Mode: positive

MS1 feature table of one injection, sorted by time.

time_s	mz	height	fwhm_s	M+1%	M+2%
969	616.576	4.4e1	5	-	-
969	607.601	4.1e1	12	-	-
969	534.502	3.6e1	6	-	-
969	639.667	3.0e1	7	-	-
969	561.524	2.1e1	4	-	-
969	617.429	2.0e1	4	-	-
969	689.680	1.9e1	6	-	-
969	533.499	1.8e1	4	-	-
969	506.480	1.5e1	5	-	-
969	707.735	1.2e1	4	-	-
969	624.646	4.8e1	13	-	-
969	644.609	4.5e1	4	-	-
969	630.595	3.5e1	4	-	-
969	243.891	2.9e1	5	-	-
969	496.486	2.7e1	15	-	-
969	601.553	2.6e1	5	-	-
969	657.625	2.3e1	6	-	-
969	575.547	2.3e1	5	-	-
969	532.503	2.2e1	6	-	-
969	445.327	2.0e1	3	-	-
969	708.751	1.6e1	5	-	-
969	136.029	1.6e1	4	-	-
970	609.622	3.8e1	13	-	-
970	600.548	3.6e1	3	-	-
970	357.266	3.2e1	18	-	-
970	645.602	3.1e1	8	-	-
970	413.281	3.0e1	7	-	-
970	385.300	2.0e1	3	-	-
970	112.091	1.9e1	15	-	-
970	711.647	1.5e1	5	-	-
970	513.531	1.2e1	3	-	-
970	619.445	1.2e1	5	-	-
970	548.524	3.9e1	9	-	-
970	581.584	3.9e1	6	-	-
970	615.554	3.5e1	3	-	-
970	628.593	3.2e1	6	-	-
970	693.726	2.3e1	4	-	-
970	927.260	1.9e1	8	-	-
970	597.510	1.6e1	4	-	-
970	493.460	1.4e1	5	-	-
971	536.525	4.9e1	28	-	-
971	526.540	3.9e1	5	-	-
971	658.634	3.4e1	5	-	-
971	612.636	2.6e1	8	-	-
971	481.447	1.3e1	7	-	-
971	586.532	3.6e1	6	-	-
971	686.661	3.2e1	13	-	-
971	310.313	2.4e1	5	-	-
971	217.109	2.1e1	7	-	-
971	142.997	1.2e1	10	-	-
972	633.615	4.1e1	12	-	-
972	666.700	3.1e1	5	-	-
972	506.470	2.2e1	7	-	-
972	528.423	2.2e1	4	-	-
972	489.333	1.6e1	6	-	-
972	567.561	3.8e1	9	-	-
972	565.547	3.7e1	5	-	-
972	577.554	3.6e1	13	-	-
972	313.247	2.6e1	5	-	-
972	573.501	2.5e1	5	-	-
972	712.676	2.4e1	4	-	-
972	547.507	2.0e1	5	-	-
972	453.415	1.5e1	6	-	-
973	638.664	5.3e1	3	-	-
973	644.616	3.7e1	4	-	-
973	704.715	2.4e1	5	-	-
973	384.353	1.5e1	3	-	-
973	124.091	1.1e1	12	-	-
973	660.647	5.2e1	6	-	-
973	678.672	3.5e1	5	-	-
973	615.569	3.2e1	11	-	-
973	598.633	2.6e1	7	-	-
973	703.691	2.1e1	6	-	-
973	186.989	1.8e1	4	-	-
973	500.521	1.3e1	5	-	-
974	536.517	4.6e1	4	53	-
974	560.523	3.5e1	3	-	-
974	555.576	2.1e1	2	-	-
974	339.348	2.1e1	8	-	-
974	102.093	1.9e1	5	-	-
974	522.501	3.9e1	21	-	-
974	617.582	3.6e1	16	-	-
974	498.514	3.1e1	5	-	-
974	570.482	2.4e1	4	-	-
974	494.485	2.1e1	5	-	-
974	485.377	2.1e1	8	-	-
974	555.470	1.3e1	3	-	-
975	607.597	4.9e1	3	-	-
975	664.674	4.1e1	5	-	-
975	546.502	3.0e1	9	-	-
975	651.649	4.2e1	7	-	-
975	572.502	3.0e1	4	-	-
975	313.242	2.7e1	3	-	-
975	718.719	2.3e1	6	-	-
975	498.498	2.0e1	7	-	-
975	273.175	1.7e1	4	-	-
975	493.440	1.0e1	4	-	-
976	666.676	4.3e1	7	-	-
976	674.664	4.3e1	7	-	-
976	581.580	4.2e1	6	-	-
